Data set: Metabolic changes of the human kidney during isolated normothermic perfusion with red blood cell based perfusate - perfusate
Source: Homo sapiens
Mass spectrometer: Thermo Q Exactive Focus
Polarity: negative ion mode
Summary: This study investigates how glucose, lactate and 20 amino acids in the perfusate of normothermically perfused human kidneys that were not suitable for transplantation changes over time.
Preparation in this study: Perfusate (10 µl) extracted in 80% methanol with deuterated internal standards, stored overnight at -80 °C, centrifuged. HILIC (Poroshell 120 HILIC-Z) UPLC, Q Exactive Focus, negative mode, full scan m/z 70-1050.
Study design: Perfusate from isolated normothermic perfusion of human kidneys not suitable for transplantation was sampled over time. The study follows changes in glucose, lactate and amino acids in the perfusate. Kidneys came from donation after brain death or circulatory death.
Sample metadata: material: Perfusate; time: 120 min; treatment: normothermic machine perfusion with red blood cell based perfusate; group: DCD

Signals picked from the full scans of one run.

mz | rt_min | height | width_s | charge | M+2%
555.154 | 10.64 | 7.5e4 | 47 | - | -
116.046 | 10.65 | 3.7e4 | 10 | - | -
152.986 | 10.67 | 3.5e4 | 17 | - | -
99.006 | 10.69 | 2.8e5 | 108 | - | -
122.033 | 10.69 | 4.9e4 | 6 | - | -
188.101 | 10.69 | 4.4e4 | 12 | - | -
96.986 | 10.69 | 4.1e4 | 10 | - | -
144.030 | 10.69 | 3.8e4 | 9 | - | -
98.972 | 10.69 | 7.6e4 | 29 | - | -
173.045 | 10.70 | 7.7e4 | 26 | - | -
216.023 | 10.70 | 5.1e4 | 9 | - | -
187.108 | 10.71 | 2.7e5 | 13 | - | -
132.030 | 10.71 | 4.6e4 | 34 | - | -
233.103 | 10.71 | 3.9e4 | 14 | - | -
208.934 | 10.71 | 3.8e4 | 77 | - | -
119.001 | 10.71 | 3.6e4 | 3 | - | -
231.087 | 10.72 | 3.6e4 | 25 | - | -
157.014 | 10.72 | 3.0e4 | 24 | - | -
189.013 | 10.72 | 6.7e4 | 8 | - | -
250.104 | 10.72 | 4.3e4 | 9 | - | -
203.092 | 10.73 | 5.1e4 | 16 | - | -
272.086 | 10.73 | 3.5e4 | 8 | - | -
201.077 | 10.74 | 4.2e4 | 25 | - | -
249.986 | 10.74 | 3.1e4 | 50 | - | -
278.000 | 10.74 | 6.4e4 | 8 | - | -
230.039 | 10.74 | 6.1e4 | 7 | - | -
231.060 | 10.74 | 4.1e4 | 6 | - | -
158.993 | 10.75 | 3.0e4 | 23 | - | -
200.023 | 10.76 | 3.0e4 | 9 | - | -
74.025 | 10.76 | 2.0e5 | 13 | - | -
203.056 | 10.76 | 1.3e5 | 12 | - | -
290.037 | 10.76 | 8.7e4 | 7 | - | -
189.077 | 10.76 | 8.2e4 | 10 | - | -
404.104 | 10.76 | 7.6e4 | 22 | - | -
416.144 | 10.76 | 5.1e4 | 13 | - | -
237.949 | 10.76 | 5.0e4 | 16 | - | -
331.063 | 10.76 | 4.7e4 | 6 | - | -
317.047 | 10.76 | 3.6e4 | 7 | - | -
319.027 | 10.76 | 3.5e4 | 6 | - | -
217.071 | 10.77 | 3.4e4 | 16 | - | -
142.979 | 10.77 | 6.2e4 | 38 | - | -
132.049 | 10.77 | 4.4e4 | 15 | - | -
146.065 | 10.78 | 1.3e5 | 14 | - | -
125.900 | 10.78 | 3.1e4 | 11 | - | -
235.953 | 10.79 | 1.8e5 | 36 | - | -
284.919 | 10.79 | 6.8e4 | 12 | - | -
263.113 | 10.79 | 6.4e4 | 15 | - | -
292.115 | 10.79 | 6.0e4 | 7 | - | -
281.027 | 10.79 | 5.3e4 | 4 | - | -
187.025 | 10.79 | 5.3e4 | 25 | - | -
219.087 | 10.79 | 4.4e4 | 10 | - | -
202.945 | 10.79 | 4.4e4 | 18 | - | -
203.960 | 10.79 | 3.8e4 | 6 | - | -
244.987 | 10.79 | 3.1e4 | 7 | - | -
139.016 | 10.79 | 2.5e5 | 15 | - | -
195.906 | 10.79 | 1.4e5 | 53 | - | -
234.044 | 10.79 | 8.9e4 | 4 | - | -
191.056 | 10.79 | 8.0e4 | 35 | - | -
159.030 | 10.79 | 5.9e4 | 16 | - | -
196.902 | 10.79 | 4.2e4 | 46 | - | -
112.040 | 10.79 | 4.1e4 | 12 | - | -
202.072 | 10.80 | 1.5e5 | 6 | - | -
265.068 | 10.80 | 3.1e4 | 3 | - | -
165.040 | 10.81 | 2.8e5 | 13 | - | -
160.025 | 10.81 | 1.1e5 | 5 | - | -
218.067 | 10.81 | 9.3e4 | 5 | - | -
189.040 | 10.81 | 8.6e4 | 16 | - | -
190.018 | 10.81 | 7.4e4 | 8 | - | -
202.012 | 10.81 | 7.4e4 | 4 | - | -
172.968 | 10.81 | 4.6e4 | 4 | - | -
192.911 | 10.81 | 4.6e4 | 49 | - | -
157.986 | 10.81 | 3.9e4 | 3 | - | -
184.061 | 10.81 | 3.7e4 | 5 | - | -
389.038 | 10.81 | 3.3e4 | 3 | - | -
232.046 | 10.81 | 2.4e5 | 10 | 1 | -
240.000 | 10.81 | 1.8e5 | 4 | - | -
175.024 | 10.81 | 1.5e5 | 9 | - | -
202.036 | 10.81 | 6.4e4 | 5 | - | -
114.020 | 10.81 | 4.3e4 | 21 | - | -
299.024 | 10.81 | 4.1e4 | 6 | - | -
307.140 | 10.81 | 3.4e4 | 8 | - | -
204.051 | 10.81 | 3.3e4 | 7 | - | -
249.098 | 10.81 | 3.2e4 | 10 | - | -
247.039 | 10.81 | 3.2e4 | 4 | - | -
205.035 | 10.82 | 2.1e5 | 7 | - | -
138.970 | 10.82 | 1.4e5 | 5 | - | -
182.997 | 10.82 | 1.3e5 | 16 | - | -
127.051 | 10.82 | 9.8e4 | 13 | - | -
460.081 | 10.82 | 7.3e4 | 6 | - | -
161.009 | 10.82 | 6.3e4 | 10 | - | -
432.147 | 10.82 | 4.2e4 | 11 | - | -
420.099 | 10.82 | 3.8e4 | 4 | - | -
355.088 | 10.82 | 3.6e4 | 17 | - | -
195.992 | 10.82 | 3.3e4 | 5 | - | -
194.915 | 10.82 | 2.7e5 | 5 | - | -
238.942 | 10.82 | 1.6e5 | 5 | - | -
551.091 | 10.82 | 1.3e5 | 4 | 1 | -
391.121 | 10.82 | 1.3e5 | 12 | - | -
315.041 | 10.82 | 1.2e5 | 15 | - | -
168.981 | 10.82 | 7.7e4 | 45 | - | -
186.038 | 10.82 | 6.5e4 | 13 | - | -
272.893 | 10.82 | 5.9e4 | 3 | - | -
401.129 | 10.82 | 5.2e4 | 18 | - | -
195.915 | 10.82 | 3.7e4 | 4 | - | -
550.095 | 10.82 | 3.3e4 | 4 | - | -
228.876 | 10.82 | 3.1e4 | 6 | - | -
190.036 | 10.82 | 3.1e4 | 8 | - | -
418.131 | 10.82 | 3.0e4 | 13 | - | -
349.004 | 10.83 | 2.7e5 | 3 | - | -
207.014 | 10.84 | 6.5e4 | 7 | - | -
453.101 | 10.85 | 1.2e5 | 7 | - | -
497.128 | 10.85 | 6.6e4 | 7 | - | -
158.009 | 10.85 | 4.3e4 | 15 | - | -
75.008 | 10.85 | 3.2e4 | 14 | - | -
112.937 | 10.85 | 2.4e5 | 13 | - | -
217.854 | 10.85 | 5.0e4 | 19 | - | -
553.162 | 10.85 | 3.1e4 | 5 | - | -
531.011 | 10.86 | 7.1e4 | 8 | - | -
560.151 | 10.86 | 3.2e4 | 7 | - | -
561.148 | 10.87 | 1.2e5 | 7 | - | -
379.085 | 10.87 | 9.0e4 | 16 | - | -
113.036 | 10.87 | 6.5e4 | 16 | - | -
533.009 | 10.87 | 5.9e4 | 18 | - | -
125.900 | 10.87 | 3.6e4 | 4 | - | -
122.032 | 10.87 | 3.5e4 | 5 | - | -
175.013 | 10.87 | 1.3e5 | 11 | - | -
481.083 | 10.87 | 3.5e4 | 7 | - | -
455.035 | 10.87 | 3.1e4 | 7 | - | -
644.188 | 10.88 | 2.4e5 | 18 | 1 | -
439.107 | 10.88 | 2.0e5 | 14 | - | -
471.048 | 10.88 | 2.0e5 | 11 | - | -
724.202 | 10.88 | 1.7e5 | 11 | 1 | -
722.202 | 10.88 | 1.6e5 | 11 | - | -
385.095 | 10.88 | 8.6e4 | 14 | - | -
737.194 | 10.88 | 4.7e4 | 5 | - | -
96.986 | 10.88 | 3.5e4 | 15 | - | -
119.070 | 10.90 | 4.6e4 | 5 | - | -
119.001 | 10.90 | 4.0e4 | 3 | - | -
459.032 | 10.90 | 3.0e4 | 12 | - | -
716.216 | 10.90 | 1.4e5 | 10 | - | -
220.119 | 10.91 | 9.9e4 | 10 | - | -
533.067 | 10.91 | 3.7e4 | 13 | - | -
455.121 | 10.91 | 3.4e4 | 8 | - | -
92.034 | 10.91 | 2.6e5 | 6 | - | -
125.900 | 10.91 | 3.9e4 | 4 | - | -
440.110 | 10.91 | 3.7e4 | 13 | - | -
355.995 | 10.93 | 1.8e5 | 10 | - | -
96.960 | 10.93 | 1.3e5 | 2 | - | -
369.982 | 10.93 | 1.9e5 | 10 | - | -
717.218 | 10.93 | 5.0e4 | 8 | - | -
125.900 | 10.94 | 3.8e4 | 7 | - | -
123.027 | 10.95 | 5.8e4 | 54 | - | -
75.009 | 10.95 | 3.5e4 | 12 | - | -
472.051 | 10.95 | 3.3e4 | 9 | - | -
706.110 | 10.96 | 2.7e5 | 9 | 1 | -
635.086 | 10.96 | 1.4e5 | 11 | - | -
360.110 | 10.96 | 9.6e4 | 16 | - | -
317.040 | 10.96 | 8.1e4 | 9 | - | -
119.000 | 10.96 | 5.2e4 | 12 | - | -
696.009 | 10.98 | 1.5e5 | 7 | - | -
698.006 | 10.98 | 8.3e4 | 7 | 1 | -
708.112 | 10.98 | 4.4e4 | 10 | - | -
370.979 | 10.98 | 6.2e4 | 9 | - | -
356.925 | 10.98 | 4.2e4 | 7 | - | -
119.070 | 10.99 | 4.8e4 | 5 | - | -
317.539 | 10.99 | 4.7e4 | 9 | 2 | -
187.061 | 10.99 | 4.4e4 | 27 | - | -
357.286 | 10.99 | 4.0e4 | 8 | - | -
302.005 | 10.99 | 3.6e4 | 8 | - | -
78.959 | 10.99 | 3.2e4 | 14 | - | -
290.005 | 10.99 | 3.1e4 | 9 | - | -
173.499 | 11.00 | 2.5e5 | 10 | 2 | -
705.112 | 11.00 | 2.3e5 | 9 | - | -
697.008 | 11.00 | 1.3e5 | 7 | - | -
634.088 | 11.00 | 1.3e5 | 12 | - | -
132.030 | 11.00 | 1.2e5 | 26 | - | -
344.005 | 11.00 | 1.0e5 | 9 | - | -
695.011 | 11.00 | 8.2e4 | 6 | - | -
293.018 | 11.00 | 3.0e4 | 8 | - | -
148.052 | 11.00 | 7.5e4 | 9 | - | -
316.540 | 11.00 | 6.3e4 | 11 | - | -
138.074 | 11.00 | 4.4e4 | 8 | - | -
368.984 | 11.01 | 1.8e5 | 11 | - | -
405.102 | 11.01 | 1.6e5 | 12 | 1 | -
156.087 | 11.01 | 1.6e5 | 8 | - | -
194.927 | 11.01 | 1.0e5 | 3 | - | -
636.084 | 11.01 | 8.3e4 | 11 | - | -
196.885 | 11.01 | 5.9e4 | 5 | - | -
433.132 | 11.01 | 5.0e4 | 7 | - | -
505.101 | 11.01 | 5.0e4 | 5 | 1 | -
128.035 | 11.01 | 2.7e5 | 42 | - | -
174.937 | 11.01 | 1.8e5 | 11 | - | -
155.078 | 11.01 | 1.4e5 | 8 | - | -
188.056 | 11.01 | 1.4e5 | 13 | - | -
202.035 | 11.01 | 9.9e4 | 10 | - | -
444.177 | 11.01 | 7.3e4 | 10 | - | -
252.914 | 11.01 | 3.3e4 | 8 | - | -
239.094 | 11.01 | 3.1e4 | 8 | - | -
174.994 | 11.02 | 1.5e5 | 9 | - | -
112.098 | 11.02 | 7.6e4 | 9 | - | -
159.095 | 11.02 | 5.6e4 | 10 | - | -
445.968 | 11.02 | 4.6e4 | 8 | - | -
179.073 | 11.02 | 4.5e4 | 5 | - | -
140.986 | 11.02 | 4.3e4 | 7 | - | -
139.080 | 11.03 | 9.7e4 | 13 | - | -
175.994 | 11.03 | 5.4e4 | 8 | - | -
272.866 | 11.03 | 3.0e4 | 4 | - | -
155.081 | 11.04 | 3.5e4 | 6 | - | -
190.035 | 11.04 | 5.0e4 | 7 | - | -
290.948 | 11.06 | 3.6e4 | 2 | - | -
663.058 | 11.06 | 3.6e4 | 12 | - | -
75.008 | 11.06 | 3.4e4 | 7 | - | -
391.045 | 11.07 | 1.0e5 | 7 | - | -
671.162 | 11.07 | 7.2e4 | 6 | 1 | -
393.662 | 11.07 | 5.9e4 | 8 | - | -
282.962 | 11.07 | 3.6e4 | 10 | - | -
115.040 | 11.07 | 1.9e5 | 31 | - | -
119.069 | 11.07 | 5.5e4 | 12 | - | -
446.966 | 11.07 | 4.9e4 | 4 | - | -
444.970 | 11.08 | 1.0e5 | 7 | - | -
662.061 | 11.08 | 3.9e4 | 5 | - | -
677.039 | 11.08 | 1.1e5 | 6 | 1 | 45
335.035 | 11.08 | 7.4e4 | 8 | - | -
174.040 | 11.09 | 1.5e5 | 13 | - | -
201.025 | 11.09 | 1.5e5 | 10 | - | -
338.016 | 11.09 | 7.1e4 | 6 | 2 | -
661.062 | 11.09 | 4.8e4 | 6 | - | -
384.045 | 11.09 | 2.4e5 | 9 | - | -
216.070 | 11.09 | 1.1e5 | 10 | - | -
411.020 | 11.09 | 1.0e5 | 6 | 1 | -
299.565 | 11.09 | 5.9e4 | 6 | 2 | -
600.138 | 11.10 | 7.4e4 | 7 | 1 | -
119.000 | 11.10 | 5.2e4 | 5 | - | -
140.986 | 11.11 | 4.7e4 | 6 | - | -
157.523 | 11.11 | 4.3e4 | 4 | - | -
649.193 | 11.11 | 5.4e4 | 10 | - | -
291.211 | 11.12 | 4.2e4 | 4 | - | -
147.030 | 11.12 | 1.5e5 | 13 | - | -
98.956 | 11.12 | 1.4e5 | 10 | - | -
643.089 | 11.12 | 9.6e4 | 9 | 1 | -
329.186 | 11.12 | 5.5e4 | 2 | - | -
164.067 | 11.12 | 3.3e4 | 5 | - | -
394.163 | 11.12 | 3.0e4 | 9 | - | -
159.066 | 11.13 | 1.1e5 | 13 | - | -
487.128 | 11.13 | 7.3e4 | 7 | - | -
343.066 | 11.14 | 1.2e5 | 10 | - | -
290.950 | 11.14 | 7.6e4 | 4 | - | -
467.993 | 11.14 | 5.7e4 | 12 | - | -
428.001 | 11.14 | 4.6e4 | 9 | - | -
476.083 | 11.14 | 3.8e4 | 9 | - | -
321.040 | 11.14 | 1.4e5 | 8 | 2 | -
203.103 | 11.14 | 5.2e4 | 11 | - | -
486.060 | 11.14 | 4.0e4 | 9 | - | -
328.870 | 11.15 | 7.5e4 | 4 | - | -
583.173 | 11.15 | 5.5e4 | 10 | - | -
646.256 | 11.15 | 5.5e4 | 9 | - | -
288.083 | 11.15 | 4.2e4 | 20 | - | -
293.176 | 11.15 | 3.7e4 | 16 | - | -
96.986 | 11.15 | 3.5e4 | 4 | - | -
229.083 | 11.15 | 3.0e4 | 8 | - | -
247.093 | 11.15 | 1.5e5 | 16 | - | -
178.963 | 11.15 | 3.8e4 | 12 | - | -
515.031 | 11.15 | 3.4e4 | 10 | - | -
687.139 | 11.16 | 2.5e5 | 14 | - | -
508.086 | 11.16 | 3.7e4 | 8 | - | -
311.169 | 11.16 | 3.3e4 | 16 | - | -
291.218 | 11.16 | 8.0e4 | 2 | - | -
119.069 | 11.16 | 5.1e4 | 7 | - | -
122.033 | 11.16 | 4.8e4 | 15 | - | -
265.148 | 11.16 | 3.5e4 | 10 | - | -
75.008 | 11.16 | 3.2e4 | 3 | - | -
98.967 | 11.18 | 4.8e4 | 13 | - | -
125.900 | 11.18 | 3.1e4 | 16 | - | -
161.045 | 11.18 | 2.2e5 | 16 | - | -
88.040 | 11.18 | 1.7e5 | 1 | - | -
358.143 | 11.18 | 4.6e4 | 7 | - | -
122.032 | 11.18 | 3.9e4 | 1 | - | -
219.087 | 11.18 | 3.0e4 | 11 | - | -
343.567 | 11.19 | 3.6e4 | 10 | - | -
332.027 | 11.19 | 7.5e4 | 11 | - | -
487.062 | 11.19 | 3.6e4 | 13 | - | -
160.935 | 11.19 | 3.4e4 | 12 | - | -
144.030 | 11.19 | 3.4e4 | 22 | - | -
118.023 | 11.19 | 3.0e4 | 17 | - | -
688.142 | 11.20 | 6.3e4 | 13 | - | -
157.098 | 11.20 | 3.3e4 | 6 | - | -
311.018 | 11.20 | 9.0e4 | 5 | - | -
340.021 | 11.20 | 7.1e4 | 7 | - | -
473.074 | 11.20 | 6.0e4 | 7 | 2 | -
369.060 | 11.20 | 5.0e4 | 9 | - | -
366.985 | 11.20 | 4.6e4 | 11 | - | -
88.040 | 11.21 | 1.7e5 | 2 | - | -
164.510 | 11.21 | 1.4e5 | 11 | - | -
166.509 | 11.21 | 5.7e4 | 8 | - | -
637.591 | 11.21 | 4.2e4 | 4 | 2 | -
74.033 | 11.21 | 3.9e4 | 31 | - | -
681.047 | 11.21 | 3.3e4 | 5 | - | -
217.003 | 11.22 | 1.7e5 | 16 | - | -
721.066 | 11.22 | 1.5e5 | 8 | 1 | -
273.073 | 11.22 | 1.2e5 | 14 | - | -
425.017 | 11.22 | 1.1e5 | 10 | - | -
159.939 | 11.22 | 5.8e4 | 14 | - | -
377.024 | 11.22 | 5.3e4 | 3 | - | -
168.006 | 11.22 | 4.7e4 | 9 | - | -
187.072 | 11.22 | 4.6e4 | 19 | - | -
331.528 | 11.22 | 3.9e4 | 8 | - | -
989.094 | 11.22 | 3.3e4 | 6 | - | -
472.573 | 11.22 | 1.5e5 | 5 | - | -
337.019 | 11.22 | 8.5e4 | 11 | - | -
169.976 | 11.22 | 6.5e4 | 9 | - | -
393.043 | 11.22 | 6.1e4 | 9 | - | -
504.994 | 11.22 | 5.8e4 | 11 | - | -
244.001 | 11.22 | 4.9e4 | 11 | - | -
77.298 | 11.22 | 4.6e4 | 10 | - | -
114.934 | 11.22 | 3.4e4 | 25 | - | -
494.049 | 11.23 | 2.3e5 | 6 | 2 | -
136.991 | 11.23 | 5.7e4 | 86 | - | -
411.033 | 11.23 | 4.4e4 | 10 | - | -
422.045 | 11.23 | 3.2e4 | 15 | - | -
131.035 | 11.23 | 1.9e5 | 12 | - | -
165.009 | 11.23 | 1.8e5 | 8 | 2 | -
205.072 | 11.23 | 8.3e4 | 35 | - | -
332.038 | 11.23 | 7.7e4 | 10 | - | -
159.114 | 11.23 | 5.9e4 | 12 | - | -
163.956 | 11.23 | 5.7e4 | 5 | - | -
119.000 | 11.23 | 5.3e4 | 8 | - | -
212.005 | 11.23 | 4.9e4 | 12 | - | -
140.986 | 11.23 | 4.8e4 | 8 | - | -
184.994 | 11.23 | 4.8e4 | 32 | - | -
117.056 | 11.23 | 4.6e4 | 36 | - | -
308.552 | 11.23 | 4.5e4 | 10 | - | -
505.039 | 11.23 | 3.4e4 | 3 | - | -
316.021 | 11.23 | 3.2e4 | 4 | - | -
659.568 | 11.23 | 3.1e4 | 3 | - | -
130.948 | 11.24 | 1.3e5 | 19 | - | -
92.975 | 11.24 | 4.9e4 | 13 | - | -
946.143 | 11.24 | 3.3e4 | 10 | - | -
88.040 | 11.24 | 1.7e5 | 2 | - | -
119.001 | 11.24 | 4.3e4 | 4 | - | -
164.069 | 11.24 | 4.2e4 | 5 | - | -
618.112 | 11.25 | 6.9e4 | 8 | - | -
122.022 | 11.25 | 3.2e4 | 22 | - | -
122.033 | 11.26 | 5.3e4 | 1 | - | -
88.040 | 11.27 | 1.5e5 | 3 | - | -
166.014 | 11.27 | 4.2e4 | 22 | - | -
290.947 | 11.27 | 3.9e4 | 4 | - | -
164.067 | 11.27 | 3.3e4 | 4 | - | -
421.042 | 11.28 | 2.4e5 | 16 | - | -
122.025 | 11.28 | 4.5e4 | 30 | - | -
386.039 | 11.28 | 4.2e4 | 11 | - | -
140.986 | 11.28 | 5.1e4 | 3 | - | -
175.036 | 11.28 | 4.9e4 | 11 | - | -
168.050 | 11.29 | 1.0e5 | 74 | - | -
416.598 | 11.30 | 9.4e4 | 11 | - | -
423.038 | 11.30 | 6.8e4 | 16 | - | -
136.891 | 11.30 | 5.1e4 | 20 | - | -
186.986 | 11.30 | 3.8e4 | 7 | - | -
187.025 | 11.32 | 4.9e4 | 19 | - | -
122.033 | 11.32 | 3.6e4 | 5 | - | -
155.065 | 11.32 | 3.1e4 | 20 | - | -
580.162 | 11.32 | 3.6e4 | 11 | - | -
463.978 | 11.33 | 1.4e5 | 12 | - | -
833.194 | 11.33 | 5.4e4 | 9 | - | -
418.031 | 11.33 | 1.3e5 | 11 | 1 | -
615.174 | 11.33 | 3.5e4 | 32 | - | -
96.986 | 11.33 | 3.2e4 | 3 | - | -
310.054 | 11.34 | 3.3e4 | 10 | - | -
122.907 | 11.35 | 5.9e4 | 15 | - | -
136.863 | 11.35 | 3.1e4 | 22 | - | -
416.096 | 11.35 | 2.6e5 | 12 | - | -
461.980 | 11.35 | 1.6e5 | 11 | - | -
140.917 | 11.35 | 1.0e5 | 14 | - | -
126.056 | 11.35 | 5.7e4 | 12 | - | -
180.067 | 11.35 | 3.0e4 | 16 | - | -
420.027 | 11.36 | 3.6e4 | 8 | - | -
304.067 | 11.36 | 3.3e4 | 15 | - | -
156.005 | 11.37 | 1.1e5 | 197 | - | -
96.986 | 11.37 | 3.7e4 | 3 | - | -
270.003 | 11.37 | 7.2e4 | 24 | - | -
119.070 | 11.38 | 5.4e4 | 24 | - | -
226.072 | 11.38 | 3.7e4 | 11 | - | -
163.025 | 11.38 | 2.3e5 | 31 | - | -
88.040 | 11.38 | 1.5e5 | 22 | - | -
171.006 | 11.38 | 1.1e5 | 12 | - | -
790.244 | 11.38 | 9.5e4 | 9 | 1 | -
111.000 | 11.38 | 5.6e4 | 188 | - | -
228.004 | 11.38 | 4.2e4 | 25 | - | -
122.032 | 11.38 | 3.7e4 | 3 | - | -
96.976 | 11.39 | 1.1e5 | 20 | - | -
549.167 | 11.39 | 6.0e4 | 7 | - | -
566.157 | 11.39 | 5.3e4 | 6 | - | -
861.267 | 11.40 | 9.3e4 | 9 | 1 | -
142.979 | 11.40 | 5.1e4 | 14 | - | -
105.019 | 11.40 | 1.2e5 | 32 | - | -
142.996 | 11.41 | 6.7e4 | 111 | - | -
539.138 | 11.41 | 3.5e4 | 7 | - | -
585.164 | 11.41 | 3.5e4 | 11 | - | -
525.143 | 11.41 | 3.1e4 | 10 | - | -
505.167 | 11.41 | 1.1e5 | 11 | - | -
110.985 | 11.41 | 7.7e4 | 16 | - | -
